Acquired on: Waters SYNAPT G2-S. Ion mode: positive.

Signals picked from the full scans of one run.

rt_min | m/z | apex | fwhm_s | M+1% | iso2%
2.12 | 113.023 | 1.3e3 | 26 | - | -
2.12 | 799.737 | 1.3e3 | 16 | 64 | -
2.12 | 241.053 | 9.7e2 | 23 | - | -
2.12 | 147.092 | 7.2e2 | 5 | - | -
2.12 | 162.091 | 5.9e2 | 25 | - | -
2.12 | 267.079 | 4.4e2 | 18 | - | -
2.12 | 173.132 | 4.3e2 | 13 | - | -
2.12 | 179.106 | 4.2e2 | 26 | - | -
2.12 | 375.040 | 4.1e2 | 12 | - | -
2.14 | 492.164 | 2.3e3 | 15 | 23 | -
2.14 | 192.102 | 1.9e3 | 28 | 17 | -
2.14 | 234.148 | 1.5e3 | 11 | - | -
2.14 | 720.714 | 1.1e3 | 11 | 50 | -
2.14 | 255.134 | 1.1e3 | 10 | - | -
2.14 | 190.143 | 4.5e2 | 19 | - | -
2.14 | 228.123 | 4.1e2 | 18 | - | -
2.16 | 237.123 | 2.2e3 | 28 | - | -
2.16 | 808.249 | 1.7e3 | 14 | 23 | -
2.16 | 116.046 | 1.1e3 | 21 | - | -
2.16 | 177.127 | 1.0e3 | 11 | - | -
2.16 | 391.019 | 5.4e2 | 8 | - | -
2.16 | 549.062 | 4.5e2 | 10 | - | -
2.19 | 252.159 | 2.3e3 | 7 | - | -
2.19 | 729.229 | 1.6e3 | 11 | - | -
2.19 | 339.064 | 9.7e2 | 16 | 34 | -
2.19 | 185.093 | 5.7e2 | 6 | - | -
2.19 | 330.225 | 5.1e2 | 20 | - | -
2.19 | 259.165 | 4.7e2 | 23 | - | -
2.20 | 172.039 | 2.2e3 | 9 | 14 | -
2.20 | 170.092 | 1.8e3 | 14 | - | -
2.20 | 162.055 | 1.7e3 | 9 | 16 | -
2.20 | 416.264 | 6.2e2 | 18 | - | -
2.20 | 232.154 | 5.9e2 | 8 | - | -
2.20 | 314.090 | 4.8e2 | 21 | - | -
2.20 | 134.071 | 4.1e2 | 11 | - | -
2.20 | 342.227 | 4.1e2 | 26 | - | -
2.22 | 191.107 | 9.0e2 | 8 | - | -
2.22 | 448.095 | 8.6e2 | 15 | - | -
2.22 | 209.117 | 8.0e2 | 6 | - | -
2.22 | 808.749 | 7.7e2 | 13 | 52 | -
2.22 | 449.099 | 7.3e2 | 13 | - | -
2.22 | 149.096 | 6.8e2 | 31 | - | -
2.22 | 720.717 | 5.7e2 | 5 | - | -
2.22 | 197.093 | 5.0e2 | 11 | - | -
2.22 | 270.154 | 4.4e2 | 14 | - | -
2.22 | 269.150 | 4.1e2 | 18 | - | -
2.24 | 109.065 | 7.9e2 | 10 | - | -
2.24 | 729.730 | 7.0e2 | 10 | - | -
2.24 | 258.082 | 5.7e2 | 19 | - | -
2.24 | 146.081 | 5.5e2 | 36 | - | -
2.24 | 165.057 | 4.5e2 | 11 | - | -
2.24 | 240.269 | 4.1e2 | 21 | - | -
2.25 | 180.065 | 2.1e3 | 9 | - | -
2.25 | 184.097 | 6.5e2 | 14 | - | -
2.25 | 168.033 | 4.5e2 | 26 | - | -
2.29 | 152.071 | 1.6e3 | 31 | - | -
2.29 | 400.268 | 5.7e2 | 11 | - | -
2.29 | 108.012 | 4.4e2 | 25 | - | -
2.31 | 233.092 | 2.3e3 | 7 | 17 | -
2.31 | 147.044 | 1.1e3 | 19 | - | -
2.31 | 227.146 | 7.2e2 | 8 | - | -
2.31 | 125.071 | 6.4e2 | 23 | - | -
2.31 | 158.060 | 6.3e2 | 11 | - | -
2.31 | 282.133 | 5.4e2 | 15 | - | -
2.31 | 158.082 | 4.6e2 | 12 | - | -
2.32 | 116.107 | 6.0e2 | 7 | - | -
2.32 | 154.097 | 5.2e2 | 20 | - | -
2.34 | 181.034 | 5.0e2 | 13 | - | -
2.34 | 127.087 | 4.8e2 | 31 | - | -
2.34 | 148.133 | 4.1e2 | 7 | - | -
2.36 | 237.185 | 4.8e2 | 9 | - | -
2.36 | 832.235 | 4.3e2 | 14 | - | -
2.37 | 218.139 | 1.1e3 | 5 | - | -
2.37 | 260.185 | 4.5e2 | 12 | - | -
2.39 | 106.029 | 8.2e2 | 15 | - | -
2.39 | 100.076 | 7.3e2 | 27 | - | -
2.39 | 495.057 | 6.2e2 | 7 | - | -
2.39 | 821.061 | 5.4e2 | 9 | - | -
2.39 | 163.052 | 5.1e2 | 6 | - | -
2.39 | 819.738 | 4.8e2 | 9 | - | -
2.41 | 715.061 | 1.4e3 | 18 | 48 | -
2.41 | 498.056 | 9.0e2 | 18 | - | -
2.41 | 758.216 | 7.0e2 | 13 | - | -
2.41 | 141.091 | 6.5e2 | 10 | - | -
2.41 | 766.066 | 5.5e2 | 15 | - | -
2.41 | 603.058 | 5.4e2 | 16 | - | -
2.41 | 767.063 | 5.0e2 | 17 | - | -
2.41 | 768.065 | 4.6e2 | 14 | - | -
2.43 | 216.123 | 1.7e3 | 11 | 16 | -
2.43 | 195.113 | 1.3e3 | 11 | - | -
2.43 | 198.113 | 1.0e3 | 11 | - | -
2.43 | 118.065 | 9.4e2 | 8 | - | -
2.43 | 684.201 | 7.4e2 | 22 | - | -
2.43 | 556.051 | 7.1e2 | 16 | - | -
2.45 | 739.565 | 7.5e2 | 14 | - | -
2.45 | 419.550 | 7.4e2 | 17 | - | -
2.45 | 658.065 | 5.7e2 | 15 | - | -
2.45 | 610.054 | 5.2e2 | 16 | - | -
2.45 | 741.563 | 4.8e2 | 12 | - | -
2.45 | 662.058 | 4.3e2 | 18 | - | -
2.47 | 447.050 | 1.8e3 | 16 | - | -
2.47 | 126.022 | 1.6e3 | 42 | - | -
2.47 | 551.059 | 1.4e3 | 16 | - | -
2.47 | 395.047 | 1.1e3 | 18 | - | -
2.47 | 475.548 | 6.4e2 | 11 | - | -
2.47 | 660.061 | 5.9e2 | 18 | - | -
2.47 | 469.559 | 5.8e2 | 12 | - | -
2.47 | 420.549 | 5.2e2 | 16 | - | -
2.47 | 175.071 | 4.3e2 | 20 | - | -
2.49 | 711.067 | 1.5e3 | 17 | - | -
2.49 | 604.063 | 1.4e3 | 15 | - | -
2.49 | 821.068 | 1.2e3 | 13 | 24 | 25
2.49 | 287.043 | 9.7e2 | 14 | - | -
2.49 | 524.558 | 4.2e2 | 15 | - | -
2.51 | 442.058 | 1.6e3 | 19 | - | -
2.51 | 140.107 | 8.9e2 | 5 | - | -
2.51 | 443.057 | 8.7e2 | 16 | - | -
2.51 | 417.553 | 6.8e2 | 16 | - | -
2.51 | 817.073 | 5.7e2 | 15 | - | -
2.51 | 313.545 | 5.3e2 | 13 | - | -
2.51 | 793.564 | 5.2e2 | 15 | - | -
2.51 | 527.554 | 4.7e2 | 13 | - | -
2.51 | 643.726 | 4.4e2 | 9 | - | -
2.51 | 496.058 | 4.2e2 | 14 | - | -
2.51 | 821.734 | 4.2e2 | 15 | - | -
2.52 | 606.059 | 2.2e3 | 16 | - | -
2.52 | 713.064 | 1.9e3 | 17 | - | -
2.52 | 712.064 | 1.5e3 | 8 | - | -
2.52 | 177.043 | 1.5e3 | 18 | - | -
2.52 | 503.049 | 1.4e3 | 19 | - | -
2.52 | 285.046 | 1.4e3 | 14 | - | -
2.52 | 474.551 | 1.2e3 | 16 | - | -
2.52 | 738.567 | 6.4e2 | 18 | - | -
2.52 | 731.396 | 4.3e2 | 15 | - | -
2.54 | 391.052 | 2.3e3 | 18 | - | -
2.54 | 472.554 | 1.9e3 | 16 | - | -
2.54 | 553.057 | 1.9e3 | 14 | - | -
2.54 | 552.058 | 1.9e3 | 17 | - | -
2.54 | 339.047 | 1.0e3 | 17 | - | -
2.54 | 550.061 | 9.5e2 | 16 | - | -
2.54 | 418.551 | 8.5e2 | 16 | - | -
2.54 | 526.556 | 6.0e2 | 15 | - | -
2.54 | 181.038 | 5.5e2 | 15 | - | -
2.54 | 310.549 | 4.6e2 | 18 | - | -
2.54 | 795.562 | 4.1e2 | 12 | - | -
2.54 | 553.556 | 4.1e2 | 6 | - | -
2.56 | 554.055 | 1.8e3 | 18 | 50 | -
2.56 | 473.552 | 1.6e3 | 16 | - | -
2.56 | 179.040 | 1.4e3 | 19 | - | -
2.56 | 470.556 | 1.3e3 | 14 | - | -
2.56 | 819.070 | 1.1e3 | 17 | - | -
2.56 | 389.055 | 1.0e3 | 18 | - | -
2.56 | 283.049 | 8.6e2 | 17 | - | -
2.56 | 717.060 | 8.2e2 | 14 | - | -
2.56 | 823.063 | 7.9e2 | 16 | - | -
2.56 | 603.066 | 7.9e2 | 13 | - | -
2.56 | 312.546 | 6.6e2 | 15 | - | -
2.56 | 505.045 | 5.2e2 | 10 | - | -
2.56 | 344.041 | 4.9e2 | 14 | - | -
2.56 | 218.102 | 4.7e2 | 27 | - | -
2.56 | 580.556 | 4.5e2 | 6 | - | -
2.56 | 730.067 | 4.2e2 | 12 | - | -
2.56 | 365.549 | 4.1e2 | 16 | - | -
2.57 | 605.061 | 2.3e3 | 18 | - | -
2.57 | 471.556 | 1.8e3 | 16 | - | -
2.57 | 342.044 | 1.8e3 | 19 | - | -
2.57 | 139.058 | 1.2e3 | 31 | - | -
2.57 | 495.062 | 1.0e3 | 18 | - | -
2.57 | 311.548 | 8.2e2 | 14 | - | -
2.57 | 710.069 | 6.8e2 | 17 | - | -
2.57 | 740.565 | 6.7e2 | 17 | - | -
2.57 | 792.567 | 6.6e2 | 15 | - | -
2.57 | 709.069 | 6.0e2 | 5 | - | -
2.57 | 578.561 | 5.9e2 | 11 | - | -
2.57 | 577.561 | 4.3e2 | 6 | - | -
2.59 | 820.399 | 6.4e2 | 15 | - | -
2.61 | 124.040 | 5.0e2 | 7 | - | -
2.61 | 326.196 | 4.2e2 | 14 | - | -
2.63 | 179.070 | 1.9e3 | 5 | - | -
2.63 | 259.096 | 1.8e3 | 5 | - | -
2.63 | 187.123 | 1.8e3 | 5 | - | -
2.63 | 313.070 | 1.3e3 | 5 | - | -
2.63 | 137.060 | 1.2e3 | 6 | - | -
2.63 | 114.055 | 8.0e2 | 5 | - | -
2.64 | 178.053 | 2.1e3 | 5 | - | -
2.64 | 489.100 | 1.6e3 | 5 | - | -
2.64 | 175.148 | 1.2e3 | 9 | - | -
2.64 | 133.101 | 1.2e3 | 10 | - | -
2.64 | 182.048 | 1.1e3 | 5 | - | -
2.64 | 145.028 | 1.1e3 | 5 | - | -
2.64 | 173.117 | 1.0e3 | 6 | - | -
2.64 | 350.123 | 9.7e2 | 4 | - | -
2.64 | 223.108 | 9.2e2 | 10 | - | -
2.64 | 178.097 | 8.7e2 | 7 | - | -
2.64 | 109.101 | 7.7e2 | 14 | - | -
2.64 | 192.065 | 7.3e2 | 6 | - | -
2.64 | 221.128 | 7.0e2 | 18 | - | -
2.64 | 324.228 | 6.8e2 | 6 | - | -
2.64 | 164.038 | 6.7e2 | 4 | - | -
2.64 | 204.067 | 5.9e2 | 18 | - | -
